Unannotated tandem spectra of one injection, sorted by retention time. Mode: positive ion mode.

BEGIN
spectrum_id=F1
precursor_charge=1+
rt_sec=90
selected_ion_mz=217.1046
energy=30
ProductMz,I(rel) (%)
96.9159,7.8
98.9758,9.4
100.8704,8.2
198.8015,9.4
217.1048,100.0
END

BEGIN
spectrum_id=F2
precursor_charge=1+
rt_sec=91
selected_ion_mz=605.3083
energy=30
ProductMz,I(rel) (%)
59.0611,33.5
92.1023,100.0
93.9976,44.2
136.1593,42.3
155.0103,70.9
168.9394,42.1
END

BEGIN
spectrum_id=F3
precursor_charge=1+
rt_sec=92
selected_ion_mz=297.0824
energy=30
ProductMz,I(rel) (%)
73.0479,14.6
91.0579,14.8
95.0857,13.6
140.9900,11.6
147.9869,13.3
225.0431,13.7
228.7612,14.1
256.2631,27.8
265.0162,14.8
266.9981,16.8
281.0496,62.9
283.0296,100.0
END

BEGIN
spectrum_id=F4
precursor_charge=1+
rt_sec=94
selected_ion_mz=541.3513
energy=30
ProductMz,I(rel) (%)
59.0612,68.3
92.1030,100.0
349.9128,51.7
501.5806,50.4
END

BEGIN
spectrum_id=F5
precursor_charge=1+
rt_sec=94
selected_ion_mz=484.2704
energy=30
ProductMz,I(rel) (%)
135.0805,71.3
154.9335,10.7
209.1173,100.0
227.0897,11.0
264.8016,15.0
266.9258,11.7
END

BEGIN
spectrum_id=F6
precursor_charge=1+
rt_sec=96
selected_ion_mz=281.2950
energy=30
ProductMz,I(rel) (%)
92.1019,0.8
281.2947,100.0
END

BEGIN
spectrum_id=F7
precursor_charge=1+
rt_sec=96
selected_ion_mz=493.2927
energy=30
ProductMz,I(rel) (%)
59.0612,100.0
71.0960,58.8
85.0972,59.3
339.2881,80.6
END

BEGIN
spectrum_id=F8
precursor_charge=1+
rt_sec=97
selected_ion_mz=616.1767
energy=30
ProductMz,I(rel) (%)
57.0278,31.2
92.1036,59.4
233.2660,33.0
248.1665,32.8
255.1454,33.4
261.9660,33.1
466.3796,34.6
469.8445,35.4
497.1247,37.5
529.3243,42.4
540.3677,37.2
557.1642,64.5
616.1754,100.0
END

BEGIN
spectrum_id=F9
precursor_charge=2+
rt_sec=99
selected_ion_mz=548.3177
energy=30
ProductMz,I(rel) (%)
86.0969,7.8
90.6550,6.0
92.1011,11.6
92.1059,8.9
105.7470,6.7
121.7887,6.0
139.1118,7.0
147.6824,6.2
151.1587,6.2
184.0733,100.0
321.4616,6.3
586.7975,6.8
608.9520,7.4
680.1201,6.9
802.6361,7.1
807.2533,6.9
END

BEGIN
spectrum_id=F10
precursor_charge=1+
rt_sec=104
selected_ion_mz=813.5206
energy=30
ProductMz,I(rel) (%)
77.1106,58.1
102.0914,74.7
138.1280,80.2
168.1367,55.2
301.7438,60.5
385.2679,73.5
501.7098,66.0
543.3069,59.7
620.2495,65.8
669.3279,80.3
750.5156,100.0
END

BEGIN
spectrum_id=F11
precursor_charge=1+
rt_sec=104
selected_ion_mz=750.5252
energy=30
ProductMz,I(rel) (%)
92.1022,100.0
102.0916,81.6
184.0731,36.5
250.7892,31.7
259.1707,28.3
385.2666,39.3
395.9953,34.6
449.3137,32.9
526.0991,33.0
668.4575,58.8
END

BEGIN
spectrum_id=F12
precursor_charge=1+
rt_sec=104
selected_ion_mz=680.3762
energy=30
ProductMz,I(rel) (%)
92.1042,100.0
104.1074,52.0
124.0017,36.7
137.0599,72.4
142.1171,41.4
184.0730,93.3
297.8733,38.1
END

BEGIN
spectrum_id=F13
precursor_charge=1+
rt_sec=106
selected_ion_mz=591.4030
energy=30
ProductMz,I(rel) (%)
59.0612,100.0
92.1013,3.6
END

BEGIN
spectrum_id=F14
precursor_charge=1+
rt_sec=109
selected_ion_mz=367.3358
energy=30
ProductMz,I(rel) (%)
69.0706,61.9
81.0710,52.2
95.0860,63.4
135.1176,41.8
257.2259,43.5
367.3318,100.0
END

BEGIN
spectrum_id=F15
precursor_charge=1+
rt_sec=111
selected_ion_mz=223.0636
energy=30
ProductMz,I(rel) (%)
57.0704,46.5
74.1047,42.3
79.0212,52.2
99.8898,50.4
149.0235,100.0
172.0321,50.5
212.2077,52.9
213.1574,45.9
223.0633,68.5
END

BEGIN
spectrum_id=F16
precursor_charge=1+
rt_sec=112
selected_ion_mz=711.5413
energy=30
ProductMz,I(rel) (%)
59.0612,100.0
66.0722,11.9
92.1017,40.8
140.8404,14.3
259.1683,20.4
454.9859,15.0
END

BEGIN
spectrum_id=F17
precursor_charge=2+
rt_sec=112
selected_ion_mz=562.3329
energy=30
ProductMz,I(rel) (%)
83.0859,4.5
86.0966,8.6
92.1044,7.7
116.6366,3.8
139.1119,7.5
162.0214,7.8
166.2563,3.4
179.0478,10.7
184.0731,100.0
297.2170,4.0
635.2083,4.5
END

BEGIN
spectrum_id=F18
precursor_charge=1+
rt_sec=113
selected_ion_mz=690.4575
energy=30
ProductMz,I(rel) (%)
60.9135,10.6
62.0803,10.4
79.9220,10.9
92.1006,27.3
92.1058,17.2
113.0456,11.2
148.0804,11.8
183.0761,12.7
184.0733,21.0
195.0876,12.2
221.1173,17.9
259.1685,100.0
410.9384,13.7
420.9279,12.2
519.7682,12.4
END

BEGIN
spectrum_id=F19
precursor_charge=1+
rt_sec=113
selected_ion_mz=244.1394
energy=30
ProductMz,I(rel) (%)
62.0807,3.2
66.0849,3.3
92.1024,4.1
101.0087,31.9
119.0191,100.0
124.0242,9.9
137.0293,29.2
142.0350,70.7
160.0454,17.8
161.0658,98.4
179.0764,45.9
184.0822,4.2
238.0904,4.0
END

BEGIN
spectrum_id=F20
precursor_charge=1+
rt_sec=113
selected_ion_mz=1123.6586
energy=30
ProductMz,I(rel) (%)
79.1967,11.1
97.2679,10.1
104.3467,11.2
182.3393,11.3
184.0730,100.0
406.8720,14.3
932.5057,14.3
END

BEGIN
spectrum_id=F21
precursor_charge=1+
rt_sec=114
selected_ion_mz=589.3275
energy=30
ProductMz,I(rel) (%)
51.9323,9.1
59.0613,100.0
130.9765,9.9
171.0742,11.0
212.8188,12.2
286.3298,11.3
340.8762,13.3
551.7298,11.1
END

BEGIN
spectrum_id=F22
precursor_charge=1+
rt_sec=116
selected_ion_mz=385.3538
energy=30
ProductMz,I(rel) (%)
59.0612,100.0
79.1090,5.6
92.1009,19.1
92.1064,12.1
95.8583,6.4
144.0219,7.0
END

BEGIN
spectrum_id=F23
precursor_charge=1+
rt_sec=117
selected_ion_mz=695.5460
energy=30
ProductMz,I(rel) (%)
59.0612,100.0
92.1036,6.0
100.1123,8.2
184.0728,30.2
321.2532,8.4
469.3059,4.8
525.3698,18.5
581.4343,14.9
637.4908,11.8
END

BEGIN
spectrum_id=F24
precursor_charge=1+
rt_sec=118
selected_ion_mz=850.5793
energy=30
ProductMz,I(rel) (%)
86.0974,8.1
92.1025,12.1
180.1266,5.3
184.0732,100.0
491.4333,6.3
549.2924,5.4
END

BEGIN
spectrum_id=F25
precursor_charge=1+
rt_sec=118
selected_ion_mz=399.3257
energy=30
ProductMz,I(rel) (%)
59.0612,100.0
70.0907,17.8
75.0105,18.6
92.1008,21.2
92.1058,19.6
121.9526,19.9
163.1518,22.5
176.1651,18.4
276.0062,20.3
310.3093,71.5
399.3230,34.3
END

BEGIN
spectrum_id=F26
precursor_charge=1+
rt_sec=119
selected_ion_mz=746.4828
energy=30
ProductMz,I(rel) (%)
83.0500,37.2
92.1020,75.7
96.0067,26.3
149.0597,47.3
173.0805,49.2
184.0733,100.0
267.1223,72.0
321.1331,84.9
323.1848,56.3
332.3123,35.8
415.1767,48.8
434.9896,33.9
487.1949,86.5
527.3035,36.4
END

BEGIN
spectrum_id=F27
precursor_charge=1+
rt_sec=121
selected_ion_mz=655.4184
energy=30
ProductMz,I(rel) (%)
59.0614,4.5
92.1043,8.6
100.9198,3.6
203.1058,9.4
259.1690,100.0
282.0993,4.4
295.1031,4.7
369.1573,4.1
602.4415,4.0
END

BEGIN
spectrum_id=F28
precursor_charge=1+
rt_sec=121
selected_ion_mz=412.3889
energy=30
ProductMz,I(rel) (%)
59.0613,100.0
92.1008,5.2
137.1135,3.6
146.1105,3.3
233.0652,3.4
END

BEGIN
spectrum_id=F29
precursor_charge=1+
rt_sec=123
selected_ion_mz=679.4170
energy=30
ProductMz,I(rel) (%)
62.9820,2.0
86.8732,2.1
92.1020,2.9
171.8839,2.8
184.0735,7.5
185.0763,2.8
679.4171,100.0
END

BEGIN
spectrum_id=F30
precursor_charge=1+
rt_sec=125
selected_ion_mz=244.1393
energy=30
ProductMz,I(rel) (%)
91.9109,4.1
101.0087,27.2
119.0191,100.0
124.0241,7.7
137.0294,30.2
142.0349,62.6
143.0554,4.0
160.0461,17.8
161.0658,99.8
179.0760,55.0
184.0823,6.6
END

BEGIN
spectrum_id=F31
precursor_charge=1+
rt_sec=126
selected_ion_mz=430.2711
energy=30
ProductMz,I(rel) (%)
59.0613,29.5
92.1030,21.1
133.0042,23.0
133.9886,10.2
151.0150,14.5
157.0039,13.8
174.0310,33.6
175.0145,22.6
192.0414,100.0
311.2932,24.3
338.0577,12.1
348.3826,9.0
372.2166,10.0
END

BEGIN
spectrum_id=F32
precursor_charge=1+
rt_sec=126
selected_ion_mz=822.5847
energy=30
ProductMz,I(rel) (%)
92.1014,9.0
92.1066,5.4
120.0835,4.3
124.9996,6.0
184.0730,100.0
496.2765,4.5
548.3978,5.0
652.7946,5.5
670.0859,4.4
END

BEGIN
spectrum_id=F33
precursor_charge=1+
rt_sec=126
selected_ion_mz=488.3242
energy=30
ProductMz,I(rel) (%)
57.9393,12.1
59.0611,20.0
92.1037,21.3
174.0311,30.2
192.0414,100.0
372.2156,17.9
END

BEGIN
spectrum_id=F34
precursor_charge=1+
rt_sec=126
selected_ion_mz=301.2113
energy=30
ProductMz,I(rel) (%)
75.9931,81.2
95.9781,80.7
138.9503,100.0
255.3156,97.8
END

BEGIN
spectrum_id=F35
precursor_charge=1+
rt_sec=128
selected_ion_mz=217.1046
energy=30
ProductMz,I(rel) (%)
59.7883,5.0
113.6738,4.8
114.0918,6.7
133.5367,5.5
160.1171,5.4
217.1045,100.0
END

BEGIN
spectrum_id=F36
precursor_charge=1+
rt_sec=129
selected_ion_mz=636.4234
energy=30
ProductMz,I(rel) (%)
60.9751,20.8
72.0086,18.9
82.8718,19.3
92.1069,21.3
93.9368,23.9
128.1566,21.9
163.2011,24.1
184.0730,100.0
247.1238,23.0
287.8697,25.6
300.7484,23.2
495.4027,42.2
562.3720,27.1
589.3532,22.6
END

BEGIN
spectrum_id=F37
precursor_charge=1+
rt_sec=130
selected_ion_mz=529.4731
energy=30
ProductMz,I(rel) (%)
52.0216,3.2
57.0707,18.0
59.0612,15.8
72.9962,3.6
92.1025,9.5
137.0596,18.7
175.1111,11.7
281.2947,100.0
281.3255,7.1
399.3286,4.3
END

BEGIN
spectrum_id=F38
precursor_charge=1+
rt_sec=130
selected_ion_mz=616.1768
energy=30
ProductMz,I(rel) (%)
55.0332,39.8
72.9978,38.4
245.9689,48.5
252.2939,39.3
616.1747,100.0
END

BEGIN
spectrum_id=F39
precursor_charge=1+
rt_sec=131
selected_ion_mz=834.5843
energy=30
ProductMz,I(rel) (%)
83.9058,4.1
86.0969,6.3
90.8613,4.0
92.0997,5.4
92.1048,8.5
92.9086,4.2
184.0732,100.0
188.8749,4.6
190.1853,4.7
267.9851,4.9
323.9728,4.7
392.7444,4.9
END

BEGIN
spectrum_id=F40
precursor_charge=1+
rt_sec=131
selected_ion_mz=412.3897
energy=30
ProductMz,I(rel) (%)
59.0612,100.0
74.9240,7.6
163.0762,8.1
213.9699,8.5
258.7750,8.8
267.8665,8.9
END

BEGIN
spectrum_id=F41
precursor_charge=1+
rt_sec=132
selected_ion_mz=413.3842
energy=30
ProductMz,I(rel) (%)
59.0613,100.0
70.0928,3.9
71.0973,4.1
92.1034,16.6
95.9950,3.7
175.0569,3.9
201.0942,3.9
207.0304,4.4
264.0137,4.0
END

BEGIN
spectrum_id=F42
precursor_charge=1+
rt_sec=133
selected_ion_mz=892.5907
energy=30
ProductMz,I(rel) (%)
65.0626,11.1
65.0710,10.8
67.0624,10.8
73.9484,9.5
114.8868,12.9
124.9998,14.2
132.1303,11.5
182.9683,10.4
184.0737,100.0
189.0570,12.5
232.8413,11.5
429.0303,11.3
500.9411,12.6
END

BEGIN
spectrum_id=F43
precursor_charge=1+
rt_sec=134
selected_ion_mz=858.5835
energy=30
ProductMz,I(rel) (%)
86.0970,16.2
92.1004,11.7
184.0733,100.0
311.2225,6.8
364.8128,8.4
453.5088,6.0
675.5166,57.4
693.0680,7.2
799.5052,18.6
END

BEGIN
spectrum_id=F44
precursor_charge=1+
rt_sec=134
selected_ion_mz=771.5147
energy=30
ProductMz,I(rel) (%)
59.0613,100.0
92.1040,23.7
186.8780,12.8
340.3763,12.0
361.7928,13.5
END

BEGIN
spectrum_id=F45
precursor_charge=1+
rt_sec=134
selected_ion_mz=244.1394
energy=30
ProductMz,I(rel) (%)
51.0451,3.2
82.9991,3.7
101.0086,24.7
119.0192,100.0
124.0240,5.2
137.0293,26.5
142.0347,50.1
160.0457,14.9
161.0658,83.7
179.0761,45.0
END

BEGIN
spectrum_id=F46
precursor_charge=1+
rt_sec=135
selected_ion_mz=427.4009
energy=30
ProductMz,I(rel) (%)
53.0668,15.6
59.0612,100.0
92.1019,71.0
103.9235,20.9
112.0569,22.3
END

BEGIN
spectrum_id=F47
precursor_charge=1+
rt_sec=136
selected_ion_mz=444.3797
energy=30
ProductMz,I(rel) (%)
59.0613,100.0
92.1000,13.5
92.1063,24.0
195.0523,9.0
END

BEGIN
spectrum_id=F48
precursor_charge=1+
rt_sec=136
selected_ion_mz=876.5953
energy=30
ProductMz,I(rel) (%)
86.0970,7.5
92.1047,8.1
177.9350,6.5
184.0732,100.0
294.3228,7.2
436.2940,7.8
754.7075,7.0
END

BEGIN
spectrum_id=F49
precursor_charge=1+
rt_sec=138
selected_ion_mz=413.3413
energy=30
ProductMz,I(rel) (%)
58.0047,23.4
59.0612,100.0
86.8960,30.8
92.1034,30.2
135.0803,33.4
168.0500,34.0
191.1057,33.3
226.2102,27.1
413.3381,66.1
END

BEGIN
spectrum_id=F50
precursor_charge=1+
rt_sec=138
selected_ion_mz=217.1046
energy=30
ProductMz,I(rel) (%)
68.6803,5.2
82.2739,4.6
92.1043,5.3
114.0914,7.7
118.5251,5.0
161.4121,5.1
217.1046,100.0
END

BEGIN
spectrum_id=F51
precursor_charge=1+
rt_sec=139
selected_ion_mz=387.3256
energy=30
ProductMz,I(rel) (%)
59.0611,100.0
87.9498,43.8
92.0850,33.4
105.0704,73.7
151.1678,41.0
164.8761,37.5
187.1493,41.5
387.3242,89.9
END

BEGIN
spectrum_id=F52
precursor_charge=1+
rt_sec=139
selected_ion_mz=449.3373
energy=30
ProductMz,I(rel) (%)
59.0612,100.0
92.1051,16.3
148.0025,12.0
344.3552,11.5
411.7765,10.7
END

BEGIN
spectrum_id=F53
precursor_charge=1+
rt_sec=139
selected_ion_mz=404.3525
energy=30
ProductMz,I(rel) (%)
54.0395,33.8
59.0612,98.2
59.9542,43.0
92.1002,94.0
92.1060,100.0
151.8313,42.1
252.9494,45.5
328.0634,58.1
END

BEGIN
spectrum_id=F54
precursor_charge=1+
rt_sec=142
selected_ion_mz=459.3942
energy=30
ProductMz,I(rel) (%)
59.0612,100.0
92.1048,16.1
134.0029,5.3
165.0451,5.0
174.0314,5.0
193.0378,6.0
309.1176,4.8
END

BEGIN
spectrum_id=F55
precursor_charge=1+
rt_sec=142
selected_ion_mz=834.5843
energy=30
ProductMz,I(rel) (%)
76.0414,4.9
86.0972,7.7
87.0441,4.9
184.0730,100.0
269.1201,5.8
289.2898,5.8
291.6823,4.9
449.3842,6.7
462.1679,5.9
504.2240,6.1
598.2154,5.8
659.3629,5.9
END

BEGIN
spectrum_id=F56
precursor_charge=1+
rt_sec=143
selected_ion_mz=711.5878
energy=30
ProductMz,I(rel) (%)
52.6959,15.5
54.2030,13.4
55.2824,15.1
59.0612,100.0
60.1172,16.2
110.3845,22.9
161.2297,17.7
245.9492,23.3
256.5392,17.2
476.2383,19.5
END

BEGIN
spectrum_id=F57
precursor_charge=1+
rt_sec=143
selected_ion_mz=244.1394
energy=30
ProductMz,I(rel) (%)
92.1002,9.4
92.1062,7.3
99.1127,4.9
101.0087,38.9
119.0191,100.0
124.0244,8.8
137.0294,27.2
142.0347,56.2
160.0450,14.7
161.0660,84.3
179.0760,43.9
END

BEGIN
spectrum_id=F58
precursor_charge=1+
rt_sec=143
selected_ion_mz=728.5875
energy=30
ProductMz,I(rel) (%)
59.0613,15.9
89.0602,21.6
92.1036,24.8
98.8723,11.7
184.0733,100.0
186.1531,12.5
297.3332,12.8
END

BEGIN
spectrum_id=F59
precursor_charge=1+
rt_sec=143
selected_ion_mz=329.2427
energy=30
ProductMz,I(rel) (%)
57.0449,74.3
59.0613,84.9
60.0130,80.3
98.9838,100.0
272.7387,87.8
END

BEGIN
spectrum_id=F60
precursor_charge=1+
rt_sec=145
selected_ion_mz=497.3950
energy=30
ProductMz,I(rel) (%)
59.0587,19.5
59.0612,100.0
72.0792,16.7
116.1435,15.5
145.9667,15.5
370.0557,21.1
391.9480,15.9
394.0383,16.9
END

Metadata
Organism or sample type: Homo sapiens
Mass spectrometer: Thermo Q Exactive Orbitrap
Sample: extract: MeOH:MeCN:H2O (5:3:2); material: cultured CD34+-derived reticulocytes; method: lipidomics, positive mode
Study: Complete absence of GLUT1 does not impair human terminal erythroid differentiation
